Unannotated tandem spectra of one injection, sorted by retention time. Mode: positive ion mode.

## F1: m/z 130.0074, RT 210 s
88.9938  22
102.0117  42
114.9706  62
130.0076  100

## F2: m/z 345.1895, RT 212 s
112.0484  13
119.0844  18
163.0733  50
176.9549  18
177.0914  52
178.1006  18
207.0962  100
208.0967  12
218.0333  25
239.1244  49
240.1296  17
265.0209  10
269.1347  19
283.1580  52
291.1998  15
294.0240  22
295.2350  14
298.0587  20
298.8443  13
311.1861  14
315.2428  23
326.9718  11

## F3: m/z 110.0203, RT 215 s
77.5023  15
87.0030  16
89.5072  41
97.5163  13
98.5129  100
99.1939  5
99.5177  12
99.9429  7
110.0185  17

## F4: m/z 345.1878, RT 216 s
100.0723  20
153.0554  13
159.0990  18
163.0725  32
164.0756  17
172.9571  17
177.0886  25
178.0842  20
185.0911  15
198.9180  13
207.0995  100
208.1032  17
211.2057  13
253.1490  13
269.1392  14
283.1161  19
283.1514  20
299.1010  19
303.1718  15
303.8976  21
307.2000  16
315.1847  22

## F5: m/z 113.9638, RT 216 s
90.9457  64
100.9462  100

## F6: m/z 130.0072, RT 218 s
78.9995  45
88.9548  29
88.9829  38
113.0593  33
130.0047  100

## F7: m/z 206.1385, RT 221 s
76.0743  13
125.9957  11
139.0777  11
142.1256  14
170.1106  11
179.9905  3
189.0305  15
195.0247  3
206.1416  100

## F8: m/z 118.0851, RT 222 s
118.0877  100

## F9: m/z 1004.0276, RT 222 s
268.9252  16
344.9780  7
421.7046  7
454.2321  8
493.9128  11
516.0480  11
534.5385  12
558.1240  8
588.0615  9
698.9240  9
698.9765  13
712.5793  10
716.6396  11
826.3685  9
826.8976  8
845.0363  5
942.4630  9
943.9922  100
944.9236  5
944.9830  19
945.0259  11
945.9611  12

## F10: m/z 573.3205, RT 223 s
151.0744  6
165.0882  8
177.0896  38
178.0912  7
195.1007  15
207.0978  44
208.1031  7
227.1234  11
229.1214  10
239.1168  9
253.1419  9
283.1519  60
283.2005  7
284.1610  12
285.1612  7
301.1594  6
315.1768  100
316.1785  24
465.0974  7
475.9960  7
492.0351  7
541.2947  20

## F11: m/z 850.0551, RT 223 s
227.9240  7
254.9689  8
297.9328  7
339.9392  9
357.9518  12
391.9478  10
403.8356  15
422.0133  9
427.8892  11
458.7920  10
471.9566  9
480.8965  12
533.6180  9
596.3651  8
620.1879  8
657.0792  7
687.8771  9
753.9640  11
808.0023  100
808.1353  9
808.9854  12
850.0433  31

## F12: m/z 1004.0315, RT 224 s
368.7482  8
372.3002  6
486.9359  9
487.0339  7
564.6627  8
599.0023  7
680.0887  12
697.2495  11
792.8743  11
832.9644  12
885.0649  7
935.9211  8
941.0190  9
943.9943  100
945.0007  10
945.9833  7
957.9760  5
964.3121  8

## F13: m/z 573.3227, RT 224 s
156.9915  21
177.0883  33
178.0784  10
195.0987  9
207.1005  60
208.1036  13
227.1278  10
283.1533  100
301.1620  13
312.7191  8
315.1754  79
368.6807  9
376.3524  20
391.1081  8
400.7761  8
496.2875  9
512.9504  8
536.0121  12
541.2943  16
542.2883  17
551.4838  9
555.1981  11

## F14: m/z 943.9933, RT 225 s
228.1193  14
392.0350  11
432.8312  13
441.1274  5
466.9110  9
563.0532  2
646.8979  5
672.8041  14
695.2963  7
701.0522  4
884.9711  10
892.5163  6
899.6816  2
904.7516  5
921.9969  5
943.9922  100

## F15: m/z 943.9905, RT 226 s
263.2524  8
380.8625  9
392.7232  7
429.9211  6
457.2682  8
476.9892  5
561.2410  4
645.9449  8
672.1093  5
682.0574  4
710.9208  11
715.3629  4
729.9152  7
782.7071  5
786.7953  7
837.0655  5
843.7629  5
897.2283  4
918.8889  11
924.0477  4
929.8515  7
943.9912  100

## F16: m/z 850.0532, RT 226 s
181.1332  11
245.9342  9
301.1817  11
319.9463  10
342.9391  7
363.1493  16
399.0025  7
431.9545  11
463.0820  8
560.9076  8
561.9760  10
635.9672  9
676.0203  9
686.9246  12
768.3873  7
783.7727  11
791.0247  14
807.9981  100
808.9918  20
810.0236  20
827.8769  10
850.0440  47

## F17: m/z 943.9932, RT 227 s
175.1061  5
442.7311  4
465.8154  5
474.8045  6
497.8036  6
539.6794  4
552.0410  4
559.9416  6
626.8024  6
682.6992  5
749.9990  3
776.9771  4
850.6350  3
851.4225  3
854.5400  4
857.6617  2
863.1550  10
873.5054  7
889.7007  5
910.7047  3
940.3568  3
943.9945  100

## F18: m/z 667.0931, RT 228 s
269.9331  9
294.9596  8
300.0509  11
331.9446  13
393.9696  13
413.9817  12
433.6770  7
455.9886  8
488.2684  13
540.0132  23
540.8068  11
541.0078  14
565.5080  11
569.0284  9
604.0215  7
611.9549  7
621.9694  6
622.0320  100
622.7985  6
623.0229  35
624.0401  9
625.9684  8

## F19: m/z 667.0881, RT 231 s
208.9669  7
227.9240  9
229.9240  10
289.9383  7
290.9508  9
315.1693  11
318.9634  7
376.7428  8
416.8334  8
476.0012  13
477.9842  6
539.8994  8
540.0135  21
558.0172  12
560.9047  9
622.0286  100
622.7535  7
622.9034  7
623.0338  22
625.4927  8
630.7108  8
648.8442  6

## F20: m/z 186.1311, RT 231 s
86.9533  5
99.0694  5
107.0509  9
122.9870  6
143.9663  5
144.9571  4
145.1007  5
158.1189  5
163.1145  100
163.9367  10
181.1360  12

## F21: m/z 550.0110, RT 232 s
116.9605  14
206.1492  42
305.1408  16
332.9699  15
341.9314  24
345.0177  37
365.1351  20
371.2178  17
386.9624  23
389.0163  18
433.9469  18
445.1637  17
446.4654  25
496.4831  23
506.6610  20
508.7520  13
512.0220  22
525.9960  22
526.9907  100
527.5013  22
538.4883  15
545.9417  15

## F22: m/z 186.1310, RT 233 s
99.0598  10
104.0540  6
118.9682  8
127.0926  13
144.0685  7
145.1059  42
149.1331  6
156.9304  7
163.1139  100
164.1131  7
179.9766  8
181.1226  7
181.9481  9
182.1302  9
186.1277  36

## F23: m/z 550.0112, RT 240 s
134.0275  9
184.9512  14
248.9201  11
269.0818  12
277.9888  12
327.0308  10
330.9628  19
351.0787  15
362.0265  15
453.9598  13
466.2747  9
480.1328  11
484.0814  10
517.9854  11
523.9688  10
526.5175  12
526.9924  100
527.5184  18
527.9936  30
538.4980  31
539.0194  15
550.0081  12

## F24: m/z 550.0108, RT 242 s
113.9791  15
115.9607  25
155.9850  12
174.0936  20
267.9992  17
299.9253  15
314.8690  11
328.9054  13
340.9101  15
451.1367  17
478.2766  12
503.1043  14
511.2874  12
518.4755  13
526.9949  100
527.4886  16
528.0016  31
528.4894  16
535.3050  13
538.5112  19
539.0026  24
539.5145  11

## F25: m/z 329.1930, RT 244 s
97.0624  100
178.0871  58
192.1085  50
207.0970  40
229.1060  59
234.0382  48
241.1376  32
247.8695  69
264.8734  53
282.8780  12
303.9102  37
311.8758  45
327.1861  60
327.2338  44

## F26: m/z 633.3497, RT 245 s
163.0735  23
177.0885  31
207.0974  100
223.1277  31
225.1096  34
283.1498  60
284.1570  21
285.1570  27
301.1661  23
315.1820  52
443.2177  25
477.2365  21
481.9795  35
507.2444  25
539.2809  27
541.2869  35
561.6995  20
569.2915  63
572.3066  24
583.3095  45
601.3107  36
602.3147  39

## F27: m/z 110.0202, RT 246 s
87.0035  100
94.0086  47
95.9105  29
99.0153  69
99.0504  10
99.9470  45
100.1082  15
110.0206  71

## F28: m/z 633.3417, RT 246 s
163.0733  100
193.0758  23
207.1068  41
208.1018  26
209.1131  26
225.1136  30
239.1256  32
253.1437  36
283.1529  57
302.1691  32
329.1880  27
359.2289  24
366.0155  28
475.2275  22
499.8065  24
539.4575  21
541.2526  22
541.2831  24
552.9600  21
553.2979  29
601.3132  24
615.3405  22

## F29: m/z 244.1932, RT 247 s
160.9850  4
180.1792  16
181.1583  14
182.1949  4
195.0309  6
217.1659  6
226.1806  100
226.2324  8
227.1230  6
227.1785  13
244.1894  17

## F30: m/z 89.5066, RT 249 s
84.0018  32
87.0025  100
89.5060  7

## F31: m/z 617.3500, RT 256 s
165.0870  12
177.0880  33
178.0923  5
195.0993  51
207.0974  40
237.1044  6
241.1504  5
271.1518  33
272.1581  6
283.1505  53
284.1550  7
285.1736  6
301.1636  5
359.2075  16
483.2295  5
521.2765  5
553.2844  6
554.3018  6
585.2470  6
585.3206  100
586.3253  25
587.3301  7

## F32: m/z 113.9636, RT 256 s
89.4007  3
90.9466  17
113.9623  100

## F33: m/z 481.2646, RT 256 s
134.9296  11
177.0861  79
191.1450  17
207.0967  100
209.1036  19
283.1256  14
283.1495  56
290.8823  15
297.1488  14
304.0455  14
315.1555  13
329.1927  47
349.1632  18
359.2140  47
377.2166  23
378.2203  11
401.7360  13
412.0970  12
439.1991  11
453.8091  10
463.1902  13
464.7815  12

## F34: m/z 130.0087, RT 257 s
86.0239  21
87.0059  23
111.9657  12
130.0087  100

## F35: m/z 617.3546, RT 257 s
164.0724  21
177.0842  26
196.1010  30
207.0981  34
208.1016  20
226.1050  15
239.1280  30
242.9938  19
269.1410  23
271.1455  26
283.1521  100
284.1549  23
315.1809  41
332.1441  16
378.9893  17
442.6893  21
444.8074  15
464.0413  17
533.5151  14
585.3177  73
585.3936  16
586.3186  18

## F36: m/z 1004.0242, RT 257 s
222.0560  9
413.1841  8
477.3760  13
517.2332  10
560.7790  10
562.1675  10
665.3142  6
711.3969  4
716.8879  6
762.1833  6
785.3723  14
820.5851  8
820.9662  9
881.8991  8
907.7791  7
924.5099  8
941.9091  7
943.9882  100
944.9811  15
945.0308  7
953.7110  9
1002.3841  13

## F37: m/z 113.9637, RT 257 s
113.9644  100
114.0895  63
114.3281  5

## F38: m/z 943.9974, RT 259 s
221.1132  11
233.9818  9
315.0318  8
406.9964  11
426.7440  5
471.7895  6
532.1094  11
540.5469  6
540.6953  5
551.9103  5
595.2970  10
611.2498  10
656.5973  7
660.4495  5
685.0194  13
788.7866  5
818.0124  7
863.5869  8
864.7409  8
919.9053  15
927.4568  6
943.9948  100

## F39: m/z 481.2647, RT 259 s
177.0887  38
207.0980  100
212.0581  19
223.1380  23
225.0528  25
253.1427  20
280.9152  25
284.9292  21
329.1918  17
331.1784  19
337.2507  16
343.1683  23
359.2025  73
388.2461  17
390.2064  16
412.2888  42
415.1014  19
436.7890  17
438.0161  16
441.2259  15
466.3137  16
481.2599  15

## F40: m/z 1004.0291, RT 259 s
110.8703  22
226.0967  12
279.1626  11
338.8693  6
382.8251  17
409.8874  8
436.1671  9
481.9193  11
493.9743  13
569.7864  6
622.5402  11
652.7136  8
677.8850  9
737.0699  10
809.7441  8
820.7673  11
829.8431  13
943.9862  100
944.9941  15
945.0659  13
945.9790  7
961.2116  7

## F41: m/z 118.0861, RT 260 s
88.4896  9
118.0867  100

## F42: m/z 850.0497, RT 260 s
217.9626  9
233.9285  9
320.9118  9
321.9370  11
330.1876  11
346.9592  11
369.1296  10
467.0454  10
471.9095  12
543.9742  26
545.9679  9
664.1393  9
675.9739  20
676.9692  9
738.5899  12
777.1673  11
808.0045  100
808.9956  9
809.1241  8
814.8497  10
848.0355  8
850.0602  45

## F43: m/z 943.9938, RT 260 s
127.0371  13
180.1394  15
323.0294  9
342.8721  8
392.8612  4
443.0113  10
454.9028  8
482.7958  6
484.1629  4
488.9799  6
500.8034  5
501.9353  8
502.4672  3
539.8749  15
624.0015  7
718.6080  4
811.1509  4
836.6820  10
840.0742  4
866.2865  12
869.7053  13
943.9856  100

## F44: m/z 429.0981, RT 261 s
82.9609  26
149.0443  25
167.0168  84
172.9658  30
176.9407  25
178.0945  29
183.0203  35
190.0970  19
228.1142  20
244.0685  29
268.0351  22
269.1260  25
291.9351  18
299.0323  25
308.8579  22
335.1312  24
359.9982  27
367.0543  34
367.0812  34
370.8920  26
391.2828  19
429.1004  100

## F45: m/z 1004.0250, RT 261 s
245.1548  14
301.0532  16
463.8377  11
481.8915  4
503.3398  8
572.8198  14
652.8891  12
688.6626  14
717.8468  5
727.0921  9
831.4048  6
863.4836  6
868.8121  6
931.0802  12
936.0897  6
943.9913  100
944.4630  4
944.5394  8
944.9896  26
945.0464  7
945.9468  5
948.8546  6

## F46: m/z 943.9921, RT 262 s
241.0749  21
356.7343  17
499.2757  15
553.8947  10
585.9670  14
607.7994  17
617.8617  14
627.1140  17
639.7445  9
654.9574  25
667.2957  17
674.6683  13
690.8886  11
766.7794  16
767.7827  9
818.5845  13
840.6278  19
900.5762  15
910.0142  10
940.7047  9
941.2016  14
943.9982  100

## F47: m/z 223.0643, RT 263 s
97.9661  6
99.0818  24
109.0993  21
141.9608  100
159.9675  23
164.9869  26
182.9855  35
183.9625  30
184.9998  33
192.0092  21
199.9934  30
200.9711  40
207.0353  62
209.0115  47
223.0646  70

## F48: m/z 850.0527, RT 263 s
123.1203  15
184.9627  16
286.0070  11
319.9321  11
345.9282  12
402.0168  11
449.9627  11
452.9417  9
513.9632  9
523.9461  11
523.9804  12
583.8241  17
584.0624  9
676.0002  9
694.0206  12
695.9719  12
695.9926  13
728.7606  10
803.9746  11
808.0023  100
808.9921  15
850.0604  43

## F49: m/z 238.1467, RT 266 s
123.1200  50
137.0943  45
137.9669  63
150.1711  67
152.1081  55
155.9654  51
178.1248  100
178.1541  36
195.8801  57
197.9805  37
199.0332  63
221.1510  66

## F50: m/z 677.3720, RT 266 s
177.0844  44
196.9150  31
207.0939  40
239.1249  24
269.1398  93
283.1519  100
299.1208  21
301.1652  26
313.1499  27
317.2023  27
329.1951  26
342.9359  20
345.2004  26
359.2115  29
399.1526  20
421.3188  19
502.5678  22
583.3180  50
604.9435  18
617.3480  23
645.3373  39
646.3441  28

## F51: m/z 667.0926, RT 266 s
255.1625  10
289.0124  14
299.1206  13
331.9385  13
340.1553  12
350.9916  12
353.9915  12
395.9702  10
478.9643  10
507.7095  10
538.0222  12
560.0793  10
577.1131  12
602.8475  11
613.9184  11
622.0283  100
623.0238  11
623.5553  13
624.0425  17
639.3317  10
641.9563  10
651.1479  11

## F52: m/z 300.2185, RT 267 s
86.1003  21
160.9823  70
201.0855  57
222.2244  61
227.1285  50
245.2287  37
247.8954  75
255.1339  51
255.1548  48
257.1303  81
257.2975  37
258.2646  70
258.8963  69
259.0269  95
263.1643  100
275.7280  12
278.0420  100
279.0676  88
295.9214  54
298.1246  74

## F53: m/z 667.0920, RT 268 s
257.1253  11
283.1486  11
317.0107  16
325.1489  22
337.1590  11
391.0333  11
429.1540  9
475.9862  8
478.9944  8
497.8995  10
500.0883  9
506.8145  10
534.9669  13
540.0070  19
558.0234  12
588.9923  9
603.9606  9
605.8828  12
622.0286  100
623.0542  12
634.0223  17
640.3317  15

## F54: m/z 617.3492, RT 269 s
177.0857  43
195.0951  37
195.1194  18
207.0974  100
223.1304  24
225.1013  22
237.1052  24
239.1372  31
240.1307  18
271.1509  25
278.2281  19
283.1489  28
283.1682  24
297.9021  20
315.1824  50
319.1328  22
422.1962  18
480.8387  21
532.0381  19
553.2852  19
557.7847  19
585.3179  21

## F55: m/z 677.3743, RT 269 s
163.0690  67
177.0859  60
184.0574  31
207.1049  83
225.1087  58
230.0901  34
239.1243  79
253.1410  46
269.1296  25
276.9368  38
278.9716  38
283.1487  100
284.1475  33
315.1848  36
345.2023  33
373.9515  24
392.8225  24
507.2692  39
523.2789  27
528.9280  28
584.9643  24
613.3192  46

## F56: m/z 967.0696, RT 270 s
565.9691  4
677.9682  8
789.9880  11
922.0046  100
923.0251  15

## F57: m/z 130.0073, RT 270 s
106.9921  35
115.9620  41
119.0105  40
130.0095  100

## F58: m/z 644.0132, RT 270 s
115.9561  19
177.0883  65
207.1009  93
239.1233  15
240.1256  26
242.9471  19
246.9680  28
253.1413  18
283.1479  100
301.1604  16
303.0858  20
315.1687  24
315.1902  24
324.8170  19
392.0586  15
403.9552  19
492.0783  18
531.2101  18
537.1088  19
579.9805  24
615.3218  23
644.0184  22

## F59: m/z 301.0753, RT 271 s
85.0264  10
105.0308  5
115.9534  14
125.0963  8
151.9542  9
174.9611  9
177.0854  3
182.9315  15
185.0795  9
212.1444  9
213.9788  11
219.1395  10
237.8224  8
275.1095  7
277.8835  6
280.0963  6
283.2528  9
283.9887  9
301.0722  100

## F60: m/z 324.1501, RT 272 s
201.0469  10
202.0471  5
207.1030  4
220.8092  4
221.1176  5
223.1144  6
239.1288  7
265.8207  4
279.0925  100
280.0941  12
289.1794  4

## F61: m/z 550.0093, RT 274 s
113.9627  10
115.9588  18
134.9710  12
230.0725  10
250.9162  10
291.9165  10
299.2431  9
331.9410  10
360.0141  9
433.9274  12
454.1881  10
486.7924  9
498.9080  10
513.3642  8
518.0009  15
521.8402  14
525.9941  19
526.9944  100
527.4904  9
527.9911  14
538.4972  15
538.9839  13

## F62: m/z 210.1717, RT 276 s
82.0664  36
90.9738  17
100.1025  100
114.0726  21
115.9648  34
138.1151  25
147.9440  13
150.9433  32
153.0557  29
175.0619  23
186.9246  22
189.0611  6
193.1204  39
198.1296  26

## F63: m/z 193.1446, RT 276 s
82.0347  10
82.0645  15
83.0735  100
84.0834  9
100.0728  8
112.1199  5
138.1256  22
152.9332  5
168.9435  6
170.9491  8
179.9861  8

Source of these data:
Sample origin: Homo sapiens
Acquired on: maXis
Preparation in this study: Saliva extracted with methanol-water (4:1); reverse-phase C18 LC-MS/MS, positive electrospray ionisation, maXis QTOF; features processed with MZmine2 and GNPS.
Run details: extract: methanol-water (4:1); method: C18 reverse phase, ESI positive, maXis; dentition stage: Primary; clinical group: severe dental caries; material: saliva
Title: Children Saliva
Repository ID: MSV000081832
